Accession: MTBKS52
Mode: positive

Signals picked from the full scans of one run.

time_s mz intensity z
895 165.993 1.8e1 -
896 139.993 8.5e1 -
896 634.624 5.9e1 -
896 243.878 5.2e1 -
896 468.454 4.2e1 -
896 608.615 6.6e1 -
896 593.576 3.6e1 -
896 241.887 2.7e1 -
897 548.518 8.5e1 1
897 576.551 7.5e1 -
897 487.363 1.4e1 -
897 516.442 2.5e1 -
897 444.442 1.7e1 -
897 517.452 1.4e1 -
898 141.953 4.2e1 -
898 625.613 1.9e1 -
898 564.540 6.3e1 -
898 558.527 3.9e1 -
899 524.511 7.9e1 1
899 560.529 6.1e1 -
900 538.536 9.5e1 -
900 479.440 1.7e1 -
900 540.544 6.6e1 -
900 535.497 3.6e1 -
901 576.560 8.4e1 -
901 241.891 4.1e1 -
901 694.668 2.4e1 -
901 501.359 1.2e1 -
901 522.510 9.9e1 -
901 564.557 9.2e1 -
901 606.602 8.2e1 -
901 523.506 4.8e1 -
901 619.610 3.9e1 -
901 101.011 3.1e1 -
901 113.522 2.6e1 -
902 556.575 4.2e1 -
902 582.636 4.0e1 -
903 144.989 6.7e1 -
903 468.462 5.0e1 -
903 528.524 3.2e1 -
